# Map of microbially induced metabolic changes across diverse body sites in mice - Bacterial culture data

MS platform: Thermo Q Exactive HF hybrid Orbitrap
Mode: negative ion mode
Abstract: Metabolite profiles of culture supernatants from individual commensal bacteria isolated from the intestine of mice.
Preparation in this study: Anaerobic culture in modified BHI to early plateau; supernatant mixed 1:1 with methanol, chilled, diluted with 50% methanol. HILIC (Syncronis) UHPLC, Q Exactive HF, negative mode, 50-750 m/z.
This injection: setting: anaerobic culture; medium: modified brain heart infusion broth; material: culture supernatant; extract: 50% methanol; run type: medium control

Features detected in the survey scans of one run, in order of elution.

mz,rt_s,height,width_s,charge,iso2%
210.124,455,2.2e4,4,-,-
396.031,455,1.4e4,3,-,-
249.807,456,5.9e4,19,-,-
123.911,456,1.8e4,11,-,-
112.963,456,6.9e4,6,-,-
193.072,456,3.4e4,5,-,-
561.275,456,1.3e4,4,-,-
114.989,457,8.6e4,20,-,-
524.253,457,1.4e4,4,-,-
265.118,458,8.5e4,4,1,-
384.933,458,7.2e4,10,1,-
452.921,458,3.8e4,10,1,-
372.212,458,2.7e4,3,-,-
210.087,458,2.6e4,5,-,-
400.907,458,2.6e4,11,-,-
520.908,458,1.9e4,10,-,-
468.894,458,1.9e4,10,-,-
429.233,458,1.6e4,4,-,-
181.976,458,1.5e4,13,-,-
470.223,458,1.4e4,10,-,-
112.995,458,1.3e4,10,-,-
517.250,458,1.2e4,3,-,-
409.244,458,1.2e4,7,1,-
333.105,458,1.1e4,4,-,-
534.065,458,1.1e4,11,-,-
588.895,458,1.1e4,10,-,-
591.237,458,1.1e4,6,1,-
272.160,459,6.7e4,5,1,-
113.007,459,6.6e4,8,-,-
112.963,459,5.7e4,11,-,-
628.261,459,2.8e4,5,1,-
123.911,459,1.9e4,8,-,-
611.265,459,1.4e4,3,-,-
340.147,459,1.2e4,4,-,-
523.250,460,8.2e4,7,-,-
516.247,460,7.2e4,6,-,-
112.963,460,6.2e4,4,-,-
257.077,460,5.8e4,4,1,-
184.072,460,2.5e4,8,-,-
586.285,460,1.7e4,5,1,-
182.043,460,1.3e4,5,-,-
350.170,460,1.2e4,4,-,-
584.235,460,1.1e4,5,1,-
378.165,460,1.1e4,5,-,-
553.228,461,7.9e4,16,1,-
114.055,461,2.2e4,7,-,-
94.990,461,1.9e4,5,-,-
112.995,461,1.2e4,11,-,-
113.007,462,5.6e4,11,-,-
226.130,462,4.0e4,4,-,-
357.213,462,3.0e4,5,1,-
302.171,462,2.4e4,9,-,-
401.239,462,1.8e4,5,-,-
629.328,462,1.3e4,5,1,-
286.092,463,3.6e4,5,1,-
323.082,463,3.3e4,5,-,-
447.223,463,2.1e4,7,1,-
387.223,463,1.4e4,9,1,-
274.118,463,4.2e4,4,1,-
397.205,463,1.4e4,3,-,-
371.228,463,1.3e4,12,-,-
143.118,463,1.2e4,5,-,-
219.080,464,9.7e4,4,-,-
287.067,464,1.1e4,5,-,-
215.066,465,6.8e4,5,1,-
156.077,465,6.7e4,4,-,-
284.160,465,6.3e4,6,1,-
359.132,465,1.4e4,5,-,-
289.079,466,5.9e4,4,1,-
243.061,466,5.5e4,5,1,-
470.187,466,4.5e4,4,1,-
461.271,466,3.9e4,4,1,-
588.195,466,3.5e4,4,1,-
657.323,466,3.1e4,16,1,-
312.116,466,3.0e4,4,-,-
328.186,466,2.6e4,5,1,-
353.092,466,2.4e4,4,-,-
113.009,466,2.2e4,8,-,-
193.072,466,1.8e4,5,-,-
237.098,466,1.6e4,5,-,-
415.197,466,1.3e4,5,-,-
357.066,466,1.2e4,4,-,-
618.258,466,1.2e4,9,1,-
516.229,466,1.1e4,3,-,-
309.132,466,3.6e4,5,1,28
228.098,466,3.5e4,4,-,-
358.171,466,2.7e4,5,1,-
363.187,466,2.2e4,5,1,-
401.067,466,2.0e4,5,-,-
505.297,466,2.0e4,3,-,-
243.145,466,1.9e4,5,-,-
367.108,466,1.6e4,5,-,-
332.138,466,1.6e4,5,-,-
491.281,466,1.5e4,5,1,-
277.118,467,8.9e4,4,1,-
123.911,467,1.7e4,4,-,-
523.213,467,1.4e4,6,1,-
378.165,467,1.3e4,5,-,-
345.105,467,1.2e4,4,-,-
380.181,467,1.1e4,3,-,-
258.145,468,8.2e4,4,1,-
358.197,468,7.8e4,5,1,-
363.177,468,6.4e4,5,1,-
272.160,468,3.9e4,5,-,-
113.007,468,3.0e4,8,-,-
409.182,468,2.5e4,5,1,-
408.176,468,1.4e4,4,-,-
326.132,468,1.1e4,4,-,-
615.312,469,1.8e4,8,1,-
319.090,469,1.7e4,6,1,-
511.215,469,1.7e4,5,1,-
341.181,469,1.1e4,5,-,-
278.113,469,3.2e4,4,-,-
383.228,469,2.2e4,16,1,-
304.129,469,2.1e4,5,-,-
495.187,470,8.9e4,5,1,3
287.067,470,8.8e4,4,1,-
357.213,470,2.6e4,5,1,-
173.092,470,2.0e4,5,-,-
366.163,470,1.7e4,5,-,-
215.103,470,1.4e4,8,-,-
355.054,470,1.1e4,3,-,-
323.082,471,4.9e4,4,-,-
143.118,471,2.4e4,3,-,-
271.069,471,2.1e4,5,-,-
188.105,471,2.0e4,4,-,-
384.173,471,1.6e4,5,-,-
358.124,471,1.5e4,5,-,-
563.174,471,1.4e4,5,1,-
391.069,471,1.2e4,3,-,-
161.045,472,6.2e4,14,1,-
314.134,472,2.0e4,6,1,-
540.229,472,1.2e4,5,-,-
260.103,472,1.2e4,3,-,-
279.097,473,4.5e4,4,1,-
121.913,473,4.4e4,31,-,-
415.218,473,2.1e4,6,1,-
112.963,474,3.9e4,20,-,-
373.207,474,1.3e4,6,-,-
277.118,474,1.1e4,3,-,-
281.110,475,4.8e4,3,-,-
401.128,475,4.0e4,17,-,-
336.155,475,1.6e4,6,-,-
531.258,475,1.6e4,3,-,-
316.132,475,1.6e4,4,-,-
349.097,475,1.1e4,3,-,-
643.310,475,6.0e4,5,1,-
292.129,475,2.5e4,4,-,-
316.113,475,2.2e4,4,-,-
356.181,475,1.9e4,5,1,-
486.255,475,1.5e4,3,-,-
317.077,475,1.4e4,6,-,-
439.218,475,1.1e4,7,-,-
665.292,475,1.1e4,4,-,-
324.080,476,3.6e4,4,1,-
408.176,476,1.4e4,4,-,-
327.129,476,1.3e4,4,-,-
331.106,477,1.0e5,23,-,-
293.113,477,9.3e4,4,1,-
134.865,477,8.8e4,11,-,-
512.270,477,7.8e4,5,1,-
226.801,477,4.9e4,17,-,-
468.280,477,4.1e4,8,1,-
343.197,477,3.0e4,3,-,-
226.799,477,2.7e4,19,-,-
228.797,477,2.1e4,11,-,-
644.338,477,1.8e4,4,1,-
346.142,477,1.8e4,4,-,-
273.087,477,1.3e4,5,1,-
348.155,477,1.2e4,3,-,-
421.207,477,1.1e4,3,-,-
136.862,478,5.4e4,11,-,-
270.145,478,4.7e4,5,1,-
98.906,478,2.5e4,15,-,-
326.132,478,1.7e4,3,-,-
400.218,478,5.8e4,4,1,-
260.103,478,2.5e4,3,-,-
320.127,478,2.4e4,2,-,-
319.089,478,2.2e4,4,-,-
136.861,478,1.7e4,11,-,-
576.232,478,1.1e4,3,-,-
242.077,479,7.8e4,4,1,-
687.417,479,5.6e4,8,1,-
626.313,479,5.5e4,2,-,-
314.171,479,4.5e4,3,1,-
206.102,479,4.3e4,6,1,-
378.176,479,3.7e4,3,-,-
544.242,479,3.3e4,4,-,-
212.114,479,2.0e4,3,-,-
129.103,479,1.9e4,3,-,-
313.100,479,1.4e4,3,-,-
146.082,479,1.2e4,5,-,-
313.114,479,1.1e4,4,-,-
344.181,480,3.8e4,7,1,-
322.139,480,1.8e4,7,-,-
408.080,480,1.7e4,20,-,-
400.168,480,1.7e4,4,-,-
254.025,481,2.5e4,5,-,-
314.132,481,2.2e4,3,-,-
672.234,481,1.5e4,4,1,-
358.158,481,4.3e4,4,1,-
230.063,481,2.9e4,5,-,-
284.160,481,2.5e4,4,-,-
386.119,481,1.7e4,3,-,-
158.043,481,1.5e4,4,-,-
202.011,481,1.4e4,4,-,-
515.207,481,1.2e4,3,-,-
559.233,482,6.9e4,4,1,-
230.113,482,6.7e4,3,-,-
602.280,482,6.7e4,9,1,5
343.197,482,6.6e4,3,1,-
385.207,482,5.7e4,7,1,-
430.154,482,5.1e4,3,-,-
630.296,482,4.9e4,2,-,-
290.113,482,4.0e4,3,-,-
357.213,482,3.7e4,3,1,-
523.087,482,2.9e4,4,-,-
471.073,482,2.3e4,4,-,-
290.087,482,1.9e4,10,-,-
229.079,482,1.7e4,3,-,-
413.239,482,1.7e4,9,1,-
331.139,482,1.4e4,3,-,-
528.152,482,1.2e4,3,-,-
276.101,482,1.1e4,6,-,-
342.140,482,1.1e4,3,-,-
72.009,482,1.1e4,4,-,-
341.107,483,9.5e4,4,1,-
302.171,483,9.2e4,3,-,-
327.116,483,8.0e4,5,1,-
377.084,483,7.7e4,4,1,29
223.083,483,7.3e4,4,1,-
397.218,483,6.3e4,3,-,-
431.138,483,5.9e4,4,1,-
271.090,483,4.4e4,3,-,-
545.217,483,4.0e4,3,-,-
315.166,483,3.4e4,4,1,-
718.373,483,3.1e4,4,1,-
400.090,483,2.9e4,4,-,-
193.072,483,2.7e4,4,-,-
113.007,483,2.4e4,13,-,-
156.027,483,2.3e4,4,-,-
341.181,483,2.0e4,9,1,-
522.291,483,1.6e4,4,-,-
349.100,483,1.4e4,3,-,-
469.019,483,1.3e4,4,-,-
401.202,483,1.2e4,10,-,-
476.150,483,1.2e4,4,-,-
393.186,483,1.2e4,7,-,-
601.243,483,1.1e4,2,-,-
278.113,484,4.9e4,4,-,-
265.093,484,2.0e4,4,-,-
112.963,484,1.7e4,10,-,-
292.139,484,1.5e4,45,-,-
617.273,484,1.3e4,4,-,-
292.129,484,9.6e4,3,-,-
262.085,484,6.9e4,2,-,-
472.239,484,5.5e4,3,-,-
227.103,484,3.8e4,4,-,-
548.245,484,3.0e4,3,-,-
484.275,484,1.6e4,11,1,-
219.123,484,1.6e4,5,-,-
427.218,484,1.4e4,5,-,-
218.115,484,1.3e4,5,-,-
440.249,485,8.4e4,4,1,-
250.093,485,8.3e4,6,1,-
360.176,485,2.5e4,4,-,-
403.197,485,2.2e4,3,-,-
303.062,485,1.9e4,3,-,-
293.161,485,1.4e4,4,-,-
350.134,485,1.3e4,4,-,-
526.286,485,1.2e4,4,-,-
208.082,485,1.1e4,5,-,-
267.095,486,6.2e4,3,-,-
439.218,486,2.7e4,5,1,-
454.265,486,2.7e4,5,1,-
386.153,486,2.3e4,4,-,-
253.079,486,1.7e4,3,-,-
417.233,486,1.2e4,4,-,-
264.109,487,1.0e5,4,-,-
241.079,487,8.0e4,3,-,-
473.223,487,2.2e4,5,-,-
356.142,487,1.7e4,4,-,-
320.127,487,1.2e4,4,-,-
459.244,487,1.1e4,7,-,-
688.326,487,1.1e4,3,-,-
237.087,487,1.0e5,5,1,-
332.099,487,5.5e4,12,-,-
447.190,487,5.3e4,3,-,-
349.160,487,2.3e4,9,1,-
525.229,487,1.6e4,2,-,-
286.077,487,1.3e4,23,-,-
507.231,487,1.3e4,4,-,-
293.113,488,6.8e4,3,-,-
277.085,488,5.6e4,3,1,-
198.049,488,5.5e4,3,-,-
360.187,488,5.3e4,2,-,-
174.076,488,5.0e4,3,-,-
435.198,488,4.9e4,3,-,-
406.192,488,3.4e4,2,1,-
574.253,488,1.6e4,4,-,-
300.155,488,1.2e4,3,-,-
431.213,488,1.1e4,6,-,-
312.116,489,9.6e4,5,1,-
326.132,489,8.5e4,5,1,-
505.195,489,3.6e4,3,-,-
279.097,489,3.4e4,3,-,-
386.203,489,2.3e4,3,-,-
242.125,489,1.8e4,4,-,-
245.126,489,1.5e4,4,-,-
275.069,489,1.5e4,4,-,-
259.142,489,1.3e4,5,-,-
389.202,489,1.2e4,5,-,-
526.213,489,1.1e4,4,-,-
309.108,490,4.6e4,3,-,-
373.171,490,2.7e4,3,-,-
415.181,490,2.1e4,5,-,-
306.111,490,1.7e4,3,-,-
342.127,490,1.2e4,4,-,-
329.181,490,9.6e4,4,1,-
640.328,490,7.9e4,3,1,-
306.093,490,5.2e4,34,-,-
360.176,490,5.0e4,3,-,-
348.122,490,2.7e4,5,-,-
300.191,490,1.2e4,4,-,-
385.135,490,1.2e4,3,-,-
267.097,491,7.2e4,4,1,-
388.171,491,6.7e4,3,-,-
258.069,491,5.8e4,4,-,-
216.048,491,5.0e4,3,-,-
144.027,491,3.2e4,3,-,-
90.027,491,2.5e4,142,-,-
421.181,491,2.3e4,4,-,-
240.009,491,1.9e4,3,-,-
72.009,491,1.7e4,2,-,-
457.228,491,1.6e4,3,-,-
187.996,491,1.5e4,3,-,-
142.981,491,1.3e4,24,-,-
248.904,491,1.3e4,20,-,-
389.140,491,1.2e4,3,-,-
113.035,492,1.1e5,4,-,-
114.019,492,5.6e4,4,-,-
187.071,492,3.6e4,3,-,-
146.923,492,3.2e4,76,-,-
375.187,492,2.9e4,5,1,-
575.336,492,2.5e4,3,-,-
277.121,492,2.5e4,5,-,-
359.192,492,2.0e4,4,-,-
470.260,492,1.8e4,3,-,-
273.108,492,1.5e4,4,-,-
403.218,492,1.4e4,7,-,-
445.228,492,1.4e4,13,-,-
372.137,492,1.3e4,5,-,-
95.025,492,1.2e4,3,-,-
366.213,492,1.2e4,4,-,-
256.129,493,6.1e4,3,-,-
355.197,493,5.4e4,3,1,-
560.237,493,4.7e4,3,1,-
271.090,493,7.4e4,3,-,-
374.155,493,5.2e4,5,-,-
182.056,493,1.5e4,3,-,-
412.218,494,4.5e4,7,1,-
594.250,494,3.2e4,3,1,-
704.305,494,2.8e4,5,1,-
379.170,494,2.3e4,6,1,-
435.186,494,1.7e4,6,1,-
262.085,494,1.6e4,3,-,-
486.255,494,1.6e4,3,-,-
494.221,494,1.4e4,5,-,-
337.150,494,1.2e4,4,-,-
148.061,494,1.1e4,3,-,-
302.134,495,8.2e4,5,1,-
294.108,495,2.5e4,2,-,-
498.255,495,1.6e4,4,-,-
248.959,495,1.5e4,8,-,-
642.321,495,1.4e4,4,-,-
417.197,495,1.3e4,8,-,-
429.161,495,1.2e4,3,-,-
415.218,495,1.1e4,4,-,-
318.165,496,6.9e4,3,-,-
388.171,496,3.6e4,3,-,-
502.773,496,2.1e4,4,2,-
740.321,496,1.3e4,4,-,-
429.197,496,1.2e4,4,-,-
346.160,496,7.1e4,8,1,-
323.027,496,6.5e4,4,1,-
332.145,496,6.3e4,6,1,-
331.161,496,3.9e4,6,1,-
484.239,496,3.3e4,6,1,-
477.281,496,3.3e4,5,-,-
171.077,496,2.7e4,4,-,-
312.116,496,1.9e4,4,-,-
420.197,496,1.4e4,5,-,-
167.996,496,1.3e4,4,-,-
445.192,496,1.2e4,8,-,-
456.244,496,1.1e4,5,-,-
132.867,497,1.1e5,4,-,-
134.864,497,6.6e4,4,-,-
134.865,497,4.6e4,4,-,-
569.291,497,3.7e4,3,-,-
511.265,497,3.0e4,3,-,-
